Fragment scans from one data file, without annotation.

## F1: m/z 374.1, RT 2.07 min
53.1:14 55.3:14 71.3:14 85.0:75 127.4:14 147.1:68 159.6:17 215.1:42 215.1:100 304.3:17

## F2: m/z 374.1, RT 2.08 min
147.1:100 216.4:17

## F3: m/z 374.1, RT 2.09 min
74.6:7 78.7:7 80.1:7 114.3:8 115.1:7 115.1:7 116.6:7 147.1:100 221.3:12 326.8:7

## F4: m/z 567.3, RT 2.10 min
59.0:17 72.0:15 80.0:15 85.4:15 87.4:14 139.4:15 216.5:100 304.3:20 365.6:15 491.5:17

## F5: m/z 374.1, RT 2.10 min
82.3:28 84.8:27 85.0:100 147.1:46 154.4:29 173.3:29 201.6:29 218.3:29 243.4:28 310.0:31

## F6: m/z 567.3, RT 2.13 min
59.9:16 142.3:16 152.6:19 216.5:76 216.5:28 277.3:18 292.3:20 304.3:21 531.3:100 541.2:20

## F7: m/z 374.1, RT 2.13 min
83.5:13 147.1:100 159.4:12

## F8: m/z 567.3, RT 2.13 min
54.6:18 86.7:19 104.4:17 127.5:25 135.2:22 183.8:18 196.7:21 216.5:100 272.9:20 367.7:19

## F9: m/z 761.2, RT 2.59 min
65.0:35 84.5:19 93.4:21 96.3:19 107.0:32 119.0:74 151.0:100 246.4:20 298.9:21 462.1:20

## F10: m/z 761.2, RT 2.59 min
60.5:71 108.3:71 126.7:63 129.0:65 135.8:62 151.0:100 271.1:85 497.1:63 552.6:65 699.2:64

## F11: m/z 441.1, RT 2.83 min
60.8:5 88.2:5 92.1:6 93.0:100 104.9:5 137.0:74 152.3:6 173.1:5 221.3:10 383.7:6

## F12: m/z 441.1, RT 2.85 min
51.5:4 93.0:20 137.0:100 138.2:4 221.3:5 221.3:5

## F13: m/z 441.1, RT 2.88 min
68.2:23 70.0:19 77.9:22 87.4:18 93.0:100 103.8:19 124.2:19 137.0:45 142.0:20 261.2:20

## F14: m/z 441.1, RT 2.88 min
63.2:5 89.2:6 100.8:6 137.0:100 140.6:6 175.0:6 184.9:6 215.8:26 304.3:9 318.4:7

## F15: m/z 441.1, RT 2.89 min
53.4:10 59.7:11 79.1:10 137.0:100 186.7:12 221.3:17 235.3:12 270.3:11 286.3:13 384.1:11

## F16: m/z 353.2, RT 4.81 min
52.7:87 58.4:77 73.8:75 73.9:72 92.2:92 117.5:86 150.7:77 221.3:83 229.5:100 229.5:100

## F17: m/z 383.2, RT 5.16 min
59.8:89 61.3:97 77.3:90 78.2:85 81.0:85 112.2:93 127.3:82 173.7:100 208.1:86 267.8:91

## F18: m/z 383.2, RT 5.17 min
64.6:16 72.4:16 76.0:16 85.2:18 89.0:19 157.9:16 216.3:100 302.9:19 304.3:18 363.0:18

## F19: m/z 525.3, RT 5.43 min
53.7:16 113.8:12 215.3:100 242.3:13 263.7:13 267.0:14 304.3:17 319.6:12 377.2:48 458.5:13

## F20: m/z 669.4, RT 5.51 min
67.6:18 92.5:18 111.7:19 221.3:26 374.4:21 388.9:19 433.0:20 471.3:100 475.0:22 601.1:22

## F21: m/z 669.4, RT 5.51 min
52.2:63 67.4:62 90.9:78 103.9:82 168.5:69 171.9:74 221.3:100 221.3:78 304.3:82 528.9:83

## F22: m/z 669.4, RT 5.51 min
50.1:13 51.0:14 70.0:12 83.7:12 97.6:13 102.1:11 107.6:12 304.3:20 471.3:100 493.2:13

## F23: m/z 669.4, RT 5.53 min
57.7:55 221.2:54 221.3:93 294.4:60 310.5:58 346.0:67 438.0:64 471.3:100 502.3:61 642.0:56

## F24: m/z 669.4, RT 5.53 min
56.6:87 76.4:95 85.2:98 102.1:89 102.4:100 104.7:98 119.5:92 267.7:93 285.7:95 368.6:94

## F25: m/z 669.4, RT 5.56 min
50.4:54 57.0:52 58.4:62 92.1:49 171.5:52 221.3:100 222.2:59 266.6:56 330.6:55 419.4:64

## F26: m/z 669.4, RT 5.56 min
58.3:69 104.5:66 155.7:65 280.2:69 304.3:100 331.2:80 538.6:77 544.3:74 609.5:71 646.0:65

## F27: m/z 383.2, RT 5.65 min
51.2:17 55.6:19 66.0:18 80.9:17 81.2:18 152.7:20 176.3:21 216.3:100 216.4:28 236.2:17

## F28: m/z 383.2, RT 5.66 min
50.4:49 53.4:48 58.3:48 76.7:55 108.8:60 114.1:50 114.9:57 132.7:53 221.3:100 295.2:59

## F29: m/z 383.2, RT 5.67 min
62.7:17 73.8:18 74.9:17 99.3:18 101.3:19 123.8:16 143.2:17 146.4:25 216.3:100 306.9:17

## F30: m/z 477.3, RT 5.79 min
73.5:15 89.6:15 96.1:14 130.1:22 138.4:15 169.2:14 221.3:17 227.0:17 230.1:100 474.5:18

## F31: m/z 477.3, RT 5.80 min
69.8:65 77.5:60 85.1:66 94.8:65 99.2:80 204.4:60 208.6:62 221.3:100 230.1:81 296.8:76
